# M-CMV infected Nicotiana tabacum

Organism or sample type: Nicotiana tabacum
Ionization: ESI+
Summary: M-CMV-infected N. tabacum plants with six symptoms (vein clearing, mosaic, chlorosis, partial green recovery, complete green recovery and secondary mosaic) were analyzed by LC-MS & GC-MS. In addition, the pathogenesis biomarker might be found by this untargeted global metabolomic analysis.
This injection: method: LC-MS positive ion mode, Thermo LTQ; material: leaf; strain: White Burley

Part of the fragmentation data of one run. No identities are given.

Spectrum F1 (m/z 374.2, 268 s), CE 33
[357.1,1.000],[253.1,0.151],[235.2,0.096],[328.4,0.075],[339.1,0.072],[327.4,0.029],[355.5,0.022],[338.3,0.021]

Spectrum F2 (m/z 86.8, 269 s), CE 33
[86.9,1.000],[69.0,0.014]

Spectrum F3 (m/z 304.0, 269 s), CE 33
[287.1,1.000],[199.2,0.228],[286.4,0.188],[285.2,0.142],[257.3,0.025],[111.0,0.024]

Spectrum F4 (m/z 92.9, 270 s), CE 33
[92.8,1.000],[60.8,0.313],[75.0,0.009]

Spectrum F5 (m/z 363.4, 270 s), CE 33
[345.4,1.000],[346.5,0.172]

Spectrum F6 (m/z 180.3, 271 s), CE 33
[134.0,1.000],[163.0,0.801],[132.9,0.769],[135.0,0.202],[162.1,0.151],[131.9,0.110],[161.0,0.063],[148.0,0.043],[151.0,0.030],[180.2,0.029],
[149.1,0.021]

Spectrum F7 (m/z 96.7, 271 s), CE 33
[95.9,1.000],[97.0,0.762]

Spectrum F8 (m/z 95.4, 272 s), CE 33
[93.8,1.000],[67.0,0.099]

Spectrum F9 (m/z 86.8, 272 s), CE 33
[86.9,1.000],[68.9,0.014]

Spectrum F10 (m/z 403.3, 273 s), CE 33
[385.2,1.000],[234.0,0.668],[357.3,0.649],[359.3,0.271],[386.3,0.223],[190.0,0.199],[313.3,0.175],[358.3,0.167],[384.2,0.130],[235.1,0.085],
[356.3,0.080],[216.1,0.078],[339.2,0.047],[208.0,0.047],[360.3,0.041],[314.3,0.032],[312.3,0.023]

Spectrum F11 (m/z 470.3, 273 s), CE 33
[453.4,1.000]

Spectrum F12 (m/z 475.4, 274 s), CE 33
[457.4,1.000],[431.2,0.660],[456.3,0.544],[347.2,0.375],[438.5,0.142],[309.3,0.132],[348.2,0.119],[432.3,0.117],[405.4,0.112],[428.1,0.110],
[458.4,0.099],[385.6,0.098],[437.7,0.096],[215.0,0.093],[216.0,0.092],[444.2,0.086],[331.5,0.085],[383.4,0.084]

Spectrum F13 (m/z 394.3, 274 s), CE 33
[377.1,1.000],[209.1,0.804],[191.2,0.106]

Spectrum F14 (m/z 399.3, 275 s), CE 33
[381.3,1.000],[353.2,0.824],[339.3,0.521],[355.4,0.512],[363.2,0.377],[382.4,0.285],[309.3,0.272],[380.5,0.270],[367.4,0.235],[366.1,0.224],
[352.0,0.193],[361.5,0.170],[251.1,0.163],[272.4,0.154],[335.4,0.147],[371.6,0.143],[368.3,0.130],[313.5,0.116]

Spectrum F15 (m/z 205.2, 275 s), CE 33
[187.0,1.000],[186.0,0.432],[170.1,0.276],[169.0,0.103],[188.1,0.077],[149.1,0.049],[173.0,0.032],[174.1,0.023]

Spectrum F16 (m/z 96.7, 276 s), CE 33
[96.8,1.000],[68.9,0.016]

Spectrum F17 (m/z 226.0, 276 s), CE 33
[209.0,1.000]

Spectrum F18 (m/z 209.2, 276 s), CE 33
[134.0,1.000],[135.0,0.496],[132.9,0.258],[135.9,0.053]

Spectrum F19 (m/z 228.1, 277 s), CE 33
[210.1,1.000],[211.2,0.041]

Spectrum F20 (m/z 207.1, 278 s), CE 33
[132.9,1.000],[133.9,0.442],[132.0,0.253],[135.0,0.091],[179.1,0.048]

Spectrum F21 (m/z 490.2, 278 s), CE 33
[473.4,1.000]

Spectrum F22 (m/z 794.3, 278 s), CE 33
[511.4,1.000],[757.9,0.875],[757.2,0.860],[778.8,0.596],[782.9,0.288],[783.7,0.277],[753.0,0.270],[779.7,0.255],[512.4,0.234],[776.5,0.214],
[745.9,0.189],[777.6,0.161],[439.4,0.154],[749.6,0.145],[608.5,0.134],[769.3,0.125],[707.6,0.114],[396.2,0.098]

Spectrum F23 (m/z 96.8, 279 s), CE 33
[97.0,1.000],[55.0,0.010],[78.9,0.005]

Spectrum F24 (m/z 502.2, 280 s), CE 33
[287.2,1.000],[269.2,0.918],[449.3,0.484],[484.2,0.181],[431.3,0.158],[259.3,0.122],[413.3,0.080],[203.2,0.070],[305.3,0.066],[213.3,0.066],
[395.4,0.048],[199.2,0.046],[229.3,0.045],[191.0,0.044],[227.2,0.042],[185.1,0.041],[173.1,0.039],[243.4,0.035]

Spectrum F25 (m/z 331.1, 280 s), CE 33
[313.4,1.000],[314.3,0.687],[312.5,0.455],[257.1,0.168],[284.3,0.124],[295.3,0.121],[299.1,0.089],[298.3,0.082],[266.2,0.053],[256.3,0.044],
[264.3,0.043],[282.1,0.040],[268.4,0.038],[277.2,0.037],[133.9,0.036],[192.1,0.035],[122.1,0.033],[209.2,0.033]

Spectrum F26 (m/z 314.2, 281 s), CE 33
[192.2,1.000],[135.1,0.540],[193.1,0.400],[134.1,0.387],[191.2,0.081],[133.1,0.060],[282.1,0.038],[194.2,0.025]

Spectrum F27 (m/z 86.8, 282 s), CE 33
[86.8,1.000],[69.0,0.013]

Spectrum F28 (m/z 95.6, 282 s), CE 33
[95.8,1.000],[94.9,0.422]

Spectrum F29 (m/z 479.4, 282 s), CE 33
[317.2,1.000],[275.2,0.992],[423.2,0.966],[299.3,0.370],[261.2,0.214],[424.3,0.180],[318.2,0.160],[460.5,0.096],[245.2,0.094],[276.2,0.086],
[257.1,0.081],[300.4,0.067],[461.4,0.060],[203.2,0.042],[243.1,0.041],[359.2,0.040],[262.2,0.035]

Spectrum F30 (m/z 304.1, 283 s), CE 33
[286.8,1.000],[199.1,0.180],[285.3,0.169],[267.2,0.045],[257.3,0.028],[219.2,0.027],[245.3,0.027],[137.0,0.021],[227.3,0.021]
